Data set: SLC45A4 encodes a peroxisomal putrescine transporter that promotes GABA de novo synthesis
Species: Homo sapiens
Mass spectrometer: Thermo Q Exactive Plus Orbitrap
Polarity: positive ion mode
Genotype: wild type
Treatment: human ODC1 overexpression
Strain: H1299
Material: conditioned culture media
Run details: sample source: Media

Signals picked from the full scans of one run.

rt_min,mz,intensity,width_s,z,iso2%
4.49,167.013,1.2e5,15,-,-
4.49,512.859,1.0e5,5,-,-
4.49,235.154,8.4e4,33,-,-
4.49,529.886,7.5e4,6,-,-
4.49,521.868,7.1e4,8,-,-
4.49,496.304,5.6e4,11,-,-
4.49,198.149,5.6e4,40,-,-
4.49,172.097,5.3e4,27,-,-
4.49,289.069,5.3e4,11,-,-
4.49,598.927,5.3e4,3,-,-
4.49,297.155,4.7e4,6,-,-
4.49,210.113,4.4e4,8,-,-
4.49,100.087,8.3e4,40,-,-
4.49,567.901,7.3e4,4,-,-
4.49,115.076,6.5e4,47,-,-
4.49,168.138,5.2e4,26,-,-
4.49,153.077,4.9e4,17,-,-
4.49,119.086,4.5e4,13,-,-
4.49,264.181,4.4e4,3,-,-
4.50,105.034,1.1e5,27,-,-
4.50,121.040,5.7e4,40,-,-
4.50,282.155,5.0e4,23,-,-
4.50,112.113,4.6e4,27,-,-
4.50,200.128,1.2e5,37,-,-
4.50,134.106,1.1e5,12,-,-
4.50,235.118,6.9e4,16,-,-
4.50,244.264,6.5e4,96,-,-
4.50,247.227,6.2e4,37,-,-
4.50,253.191,4.9e4,25,-,-
4.50,134.109,4.8e4,9,-,-
4.50,146.081,4.7e4,48,-,-
4.51,244.998,1.2e5,7,-,-
4.51,372.223,9.9e4,23,-,-
4.51,380.255,9.7e4,12,-,-
4.51,226.144,9.4e4,29,-,-
4.51,97.065,4.9e4,5,-,-
4.52,538.896,2.6e5,7,-,-
4.52,226.180,1.8e5,34,-,-
4.52,574.912,1.7e5,7,1,-
4.52,148.097,1.5e5,32,-,-
4.52,245.095,1.1e5,8,-,-
4.52,509.847,9.0e4,5,-,-
4.52,544.903,6.6e4,4,-,-
4.52,188.128,6.3e4,35,-,-
4.52,680.480,5.9e4,7,-,-
4.52,181.134,5.7e4,63,-,-
4.52,584.896,5.4e4,7,-,-
4.52,267.172,5.3e4,29,-,-
4.52,228.962,5.2e4,7,-,-
4.52,295.158,5.1e4,14,-,-
4.52,630.937,5.0e4,2,-,-
4.52,591.938,2.3e5,7,1,-
4.52,173.129,1.6e5,15,-,-
4.52,388.342,1.5e5,11,-,-
4.52,610.932,1.4e5,4,1,-
4.52,593.905,1.0e5,3,-,-
4.52,237.144,9.9e4,38,-,-
4.52,562.895,9.3e4,9,-,-
4.52,419.316,9.1e4,9,-,-
4.52,84.056,9.0e4,40,-,-
4.52,574.942,8.0e4,5,-,-
4.52,584.917,7.9e4,7,-,-
4.52,301.213,7.7e4,29,-,-
4.52,169.977,7.1e4,5,-,-
4.52,533.885,6.9e4,8,-,-
4.52,363.228,6.0e4,17,-,-
4.52,243.064,6.0e4,28,-,-
4.52,183.102,5.9e4,47,-,-
4.52,195.149,5.9e4,107,-,-
4.52,591.851,5.5e4,3,-,-
4.52,323.197,5.2e4,74,-,-
4.52,488.395,5.1e4,7,-,-
4.52,278.212,5.0e4,22,-,-
4.52,325.212,5.0e4,2,-,-
4.52,437.291,4.7e4,17,-,-
4.52,123.081,4.7e4,12,-,-
4.52,305.056,4.4e4,3,-,-
4.53,315.123,2.5e5,27,-,-
4.53,135.003,9.6e4,7,-,-
4.53,158.118,8.1e4,16,-,-
4.53,164.079,7.3e4,42,-,-
4.53,185.081,6.9e4,10,-,-
4.53,174.149,6.7e4,28,-,-
4.53,256.264,5.7e4,44,-,-
4.53,324.275,5.1e4,58,-,-
4.53,177.112,4.8e4,17,-,-
4.53,296.171,4.7e4,30,-,-
4.53,213.160,4.5e4,27,-,-
4.53,182.103,4.4e4,5,-,-
4.53,324.202,4.6e4,8,-,-
4.54,209.129,6.0e4,28,-,-
4.54,186.113,5.6e4,27,-,-
4.54,129.019,5.1e4,9,-,-
4.54,253.128,2.4e5,7,-,-
4.54,266.175,5.9e4,36,-,-
4.54,268.212,5.4e4,50,-,-
4.54,175.108,4.6e4,16,-,-
4.54,183.113,4.3e4,7,-,-
4.55,271.159,6.9e4,5,-,-
4.55,179.118,6.0e4,81,-,-
4.55,312.165,4.8e4,75,-,-
4.55,174.113,4.7e4,22,-,-
4.55,357.088,2.0e5,8,-,-
4.55,222.149,5.4e4,115,-,-
4.55,280.175,4.4e4,19,-,-
4.56,141.066,6.3e4,55,-,-
4.57,601.946,8.1e4,7,-,-
4.57,407.284,5.9e4,6,-,-
4.57,302.197,5.4e4,53,-,-
4.57,524.863,5.0e4,5,-,-
4.57,619.883,6.7e4,6,-,-
4.57,184.133,5.4e4,27,-,-
4.57,593.938,5.2e4,6,-,-
4.57,400.254,5.2e4,16,-,-
4.57,155.076,4.6e4,28,-,-
4.58,581.919,1.3e5,9,-,-
4.58,605.867,9.2e4,6,1,-
4.58,185.129,6.8e4,49,-,-
4.58,202.144,5.7e4,46,-,-
4.58,379.070,5.0e4,7,-,-
4.58,644.951,4.8e4,2,-,-
4.58,573.912,4.7e4,6,-,-
4.58,596.937,4.5e4,3,-,-
4.58,338.106,1.1e5,13,-,-
4.58,187.058,8.1e4,37,-,-
4.58,107.071,5.3e4,136,-,-
4.58,395.239,4.3e4,12,-,-
4.59,86.061,6.0e4,48,-,-
4.59,75.101,4.4e4,5,-,-
4.59,95.025,4.3e4,18,-,-
4.60,160.097,4.6e4,12,-,-
4.61,437.291,5.9e4,7,-,-
4.61,289.101,5.5e4,7,-,-
4.61,252.181,4.4e4,4,-,-
4.64,179.057,4.4e4,25,-,-
4.66,322.186,4.7e4,13,-,-
4.67,366.140,7.5e4,12,-,-
4.71,242.100,8.8e4,10,-,-
4.71,402.212,4.6e4,35,-,-
4.71,220.118,1.7e5,9,-,-
4.71,420.279,1.5e5,66,-,-
4.71,256.014,8.9e4,43,-,-
4.72,586.907,5.1e4,3,-,-
4.72,562.846,4.5e4,7,-,-
4.72,152.054,1.5e5,18,-,-
4.72,104.053,1.3e5,16,-,-
4.73,612.941,2.0e5,4,-,-
4.73,226.129,1.9e5,9,-,-
4.73,581.919,1.3e5,5,-,-
4.73,573.912,1.2e5,4,-,-
4.73,657.944,1.0e5,4,-,-
4.73,619.882,8.7e4,5,-,-
4.73,512.896,7.6e4,6,-,-
4.73,543.901,7.3e4,4,-,-
4.73,828.678,6.7e4,2,-,-
4.73,562.895,5.4e4,3,-,-
4.73,599.915,5.1e4,4,-,-
4.74,611.944,1.0e5,4,-,-
4.74,166.054,8.4e4,4,-,-
4.74,589.942,8.2e4,3,-,-
4.74,526.875,7.3e4,4,-,-
4.74,593.906,6.9e4,3,-,-
4.74,668.823,6.3e4,5,-,-
4.74,568.922,6.0e4,3,-,-
4.74,610.932,1.3e5,4,-,-
4.74,478.860,1.1e5,4,-,-
4.75,214.988,1.9e5,43,-,-
4.75,598.913,1.8e5,5,-,-
4.75,567.941,1.6e5,4,-,-
4.75,539.882,1.4e5,4,-,-
4.75,533.885,1.4e5,4,-,-
4.75,595.914,1.1e5,5,-,-
4.75,536.885,9.8e4,5,-,-
4.75,495.869,7.2e4,5,-,-
4.75,556.886,6.5e4,3,-,-
4.75,680.480,4.6e4,29,-,-
4.75,134.118,4.5e4,13,-,-
4.75,586.964,7.9e4,4,-,-
4.75,613.943,6.5e4,4,-,-
4.75,606.871,5.2e4,13,-,-
4.75,601.924,4.8e4,3,-,-
4.75,430.266,4.5e4,9,-,-
4.76,225.196,4.3e4,29,-,-
4.76,397.080,5.4e4,7,-,-
4.77,375.099,2.5e5,9,1,-
4.77,401.207,1.5e5,68,-,-
4.77,307.111,9.6e4,7,-,-
4.77,309.127,6.1e4,8,-,-
4.78,102.038,1.1e5,17,-,-
4.79,148.043,7.3e4,16,-,-
4.80,144.102,1.3e5,13,-,-
4.81,133.983,1.6e5,23,-,-
4.82,227.992,1.9e5,21,-,-
4.89,140.068,4.5e4,18,-,-
4.89,86.061,4.4e4,27,-,-
5.03,259.105,5.9e4,67,-,-
5.04,291.253,4.7e4,76,-,-
5.04,199.073,4.4e4,28,-,-
5.05,276.003,6.7e4,102,-,-
5.06,265.177,1.5e5,12,-,-
5.06,137.071,5.3e4,8,-,-
5.06,580.910,4.4e4,9,-,-
5.07,619.882,6.1e4,16,-,-
5.08,243.002,4.9e4,52,-,-
5.09,139.050,2.1e5,10,-,-
5.09,201.976,8.1e4,55,-,-
5.09,279.074,4.9e4,37,-,-
5.11,232.023,6.1e4,47,-,-
5.11,240.196,4.8e4,13,-,-
5.12,129.019,4.7e4,31,-,-
5.14,243.083,5.1e4,36,-,-
5.15,227.992,2.0e5,6,-,-
5.15,182.102,6.9e4,6,-,-
5.15,133.983,1.3e5,6,-,-
5.15,229.987,7.2e4,7,-,-
5.15,482.406,4.9e4,40,-,-
5.15,363.228,4.8e4,51,-,-
5.16,182.978,1.7e5,120,-,-
5.16,304.285,6.8e4,30,-,-
5.17,247.034,9.0e4,35,-,-
5.18,230.989,9.0e4,48,-,-
5.18,402.117,6.4e4,48,-,-
5.18,400.254,4.6e4,21,-,-
5.19,230.248,7.4e4,15,-,-
5.19,228.196,6.5e4,53,-,-
5.19,270.074,4.9e4,43,-,-
5.19,539.883,4.8e4,4,-,-
5.19,580.910,4.6e4,3,-,-
5.22,205.147,8.3e4,12,-,-
5.22,160.062,8.3e4,37,-,-
5.22,369.223,5.3e4,50,-,-
5.22,322.186,5.3e4,17,-,-
5.22,573.912,4.7e4,3,-,-
5.22,101.071,1.5e5,57,-,-
5.22,437.291,1.1e5,6,-,-
5.22,533.884,1.1e5,5,-,-
5.22,611.944,9.0e4,5,-,-
5.22,593.904,6.2e4,5,-,-
5.22,570.918,4.5e4,3,-,-
5.23,550.912,1.6e5,5,-,-
5.23,311.205,1.2e5,9,-,-
5.23,610.932,1.1e5,5,-,-
5.23,592.391,1.0e5,6,-,-
5.23,636.417,9.4e4,6,-,-
5.23,170.137,9.1e4,10,-,-
5.23,416.286,9.0e4,10,-,-
5.23,481.317,8.1e4,7,2,-
5.23,567.940,7.5e4,5,-,-
5.23,589.943,6.8e4,4,-,-
5.23,525.344,5.4e4,3,-,-
5.23,355.233,5.3e4,7,-,-
5.23,370.244,4.7e4,10,-,-
5.23,572.916,4.6e4,2,-,-
5.23,403.101,4.5e4,32,-,-
5.23,568.921,4.4e4,2,-,-
5.23,393.766,4.4e4,3,-,-
5.24,548.365,1.2e5,6,-,-
5.24,351.213,1.2e5,6,-,-
5.24,459.304,1.2e5,4,2,-
5.24,504.338,1.1e5,7,-,-
5.24,680.442,7.9e4,7,-,-
5.24,503.330,7.2e4,6,-,-
5.24,724.469,6.5e4,5,-,-
5.24,238.165,5.3e4,64,-,-
5.24,226.165,4.9e4,35,-,-
5.24,209.129,4.9e4,36,-,-
5.24,327.142,4.6e4,8,-,-
5.24,198.149,4.6e4,44,-,-
5.24,184.133,4.4e4,56,-,-
5.24,263.160,2.4e5,12,-,-
5.24,219.134,1.8e5,13,-,-
5.24,169.170,9.9e4,6,-,-
5.24,328.212,7.0e4,7,-,-
5.24,267.180,5.9e4,22,-,-
5.24,437.793,4.8e4,6,-,-
5.24,289.162,4.7e4,27,-,-
5.25,415.278,1.4e5,5,-,-
5.25,138.030,5.4e4,71,-,-
5.25,372.259,5.0e4,7,-,-
5.25,241.116,4.6e4,14,-,-
5.25,768.495,4.3e4,3,-,-
5.25,165.055,2.2e5,15,-,-
5.25,307.186,1.8e5,10,-,-
5.25,207.018,1.7e5,37,-,-
5.25,194.998,1.1e5,48,-,-
5.25,460.312,1.1e5,6,-,-
5.25,393.265,1.1e5,5,-,-
5.25,226.034,8.8e4,34,-,-
5.25,214.984,8.0e4,15,-,-
5.25,395.239,7.6e4,9,-,-
5.25,123.044,7.3e4,16,-,-
5.25,174.149,6.0e4,10,-,-
5.25,209.139,5.4e4,42,-,-
5.25,112.112,4.7e4,14,-,-
5.26,297.217,1.3e5,5,-,-
5.26,520.333,1.2e5,13,-,-
5.26,344.207,6.9e4,10,-,-
5.26,134.118,5.6e4,54,-,-
5.26,326.217,4.8e4,23,-,-
5.26,296.171,4.4e4,2,-,-
5.26,227.187,4.3e4,13,-,-
5.26,136.076,2.3e5,15,-,-
5.26,476.307,1.7e5,13,-,-
5.26,564.360,8.7e4,8,-,-
5.26,608.386,6.8e4,8,-,-
5.26,200.968,6.0e4,35,-,-
5.26,433.284,5.0e4,8,-,-
5.26,648.380,4.4e4,4,-,-
5.27,138.055,8.2e4,24,-,-
5.27,209.013,5.9e4,33,-,-
5.27,652.412,4.6e4,4,-,-
5.29,432.281,2.5e5,17,-,-
5.29,208.935,7.1e4,28,-,-
5.29,216.979,4.5e4,10,-,-
5.29,604.354,4.5e4,5,-,-
5.31,716.435,6.8e4,8,-,-
5.31,584.357,1.8e5,11,2,-
5.31,261.131,1.3e5,27,-,-
5.31,518.819,7.1e4,13,-,-
5.31,253.175,6.3e4,40,-,-
5.32,606.370,1.9e5,11,1,-
5.32,672.409,1.2e5,10,2,-
5.32,694.422,1.2e5,10,-,-
5.32,496.304,1.0e5,13,2,-
5.32,650.898,9.7e4,10,-,-
5.32,163.100,7.4e4,11,-,-
5.32,389.258,6.5e4,17,-,-
5.32,562.344,1.8e5,13,2,-
5.32,540.330,1.5e5,11,-,-
5.32,628.885,1.1e5,10,2,-
5.32,107.967,9.9e4,64,-,-
5.32,240.152,7.1e4,29,-,-
5.32,323.197,6.0e4,30,-,-
5.32,137.071,5.1e4,7,-,-
5.34,650.396,1.6e5,10,1,-
5.34,628.383,1.5e5,11,1,-
5.34,518.318,1.5e5,11,-,-
5.34,242.023,1.1e5,34,-,-
5.34,606.872,1.0e5,11,-,-
5.34,540.832,7.5e4,13,-,-
5.34,694.924,7.4e4,10,-,-
5.34,148.039,4.8e4,16,-,-
5.34,231.986,4.8e4,14,-,-
5.34,302.196,4.3e4,7,-,-
5.35,301.205,9.3e4,23,-,-
5.35,738.448,5.0e4,9,-,-
5.35,253.045,6.5e4,79,-,-
5.36,430.265,6.2e4,35,-,-
5.36,305.158,6.5e4,35,-,-
5.36,452.278,6.0e4,16,-,-
5.36,716.937,5.5e4,7,-,-
5.37,201.073,8.6e4,31,-,-
5.37,174.113,7.0e4,18,-,-
5.38,474.291,1.1e5,18,-,-
5.38,183.010,9.1e4,41,-,-
5.38,240.181,6.7e4,46,-,-
5.38,282.155,4.8e4,70,-,-
5.39,218.007,6.1e4,29,-,-
5.39,177.038,6.4e4,20,-,-
5.39,218.108,5.5e4,24,-,-
5.39,429.275,5.0e4,11,-,-
5.41,216.028,1.6e5,50,-,-
5.41,232.047,7.3e4,62,-,-
5.41,158.013,7.0e4,28,-,-
5.41,74.061,4.7e4,38,-,-
5.42,184.057,7.0e4,25,-,-
5.42,223.059,5.6e4,36,-,-
5.42,76.076,4.5e4,23,-,-
5.42,141.983,2.1e5,51,-,-
5.42,159.970,1.7e5,51,-,-
5.42,322.213,7.9e4,16,-,-
5.42,218.023,6.7e4,50,-,-
5.42,166.055,5.4e4,36,-,-
5.43,181.015,2.1e5,52,-,-
5.43,206.078,1.4e5,48,-,-
5.43,280.954,1.3e5,23,-,-
5.43,275.110,1.1e5,28,-,-
5.43,206.028,5.1e4,25,-,-
5.43,319.137,4.7e4,26,-,-
5.43,166.052,1.2e5,48,-,-
5.43,241.973,8.6e4,26,-,-
5.43,124.024,5.4e4,35,-,-
5.44,185.021,1.0e5,47,-,-
5.44,167.049,1.6e5,49,-,-
5.45,262.982,8.9e4,21,-,-
5.45,235.118,4.8e4,29,-,-
5.46,200.034,1.6e5,25,-,-
5.46,128.954,9.8e4,24,-,-
5.46,139.018,6.2e4,46,-,-
5.46,146.019,5.4e4,27,-,-
5.46,183.062,6.8e4,29,-,-
5.46,218.034,5.9e4,45,-,-
5.46,256.024,5.6e4,24,-,-
5.47,199.039,1.3e5,48,-,-
5.47,187.058,8.0e4,9,-,-
5.47,183.161,4.7e4,22,-,-
5.47,199.999,1.1e5,50,-,-
5.47,473.301,4.9e4,9,-,-
5.47,275.054,4.4e4,5,-,-
5.48,225.072,1.5e5,46,-,-
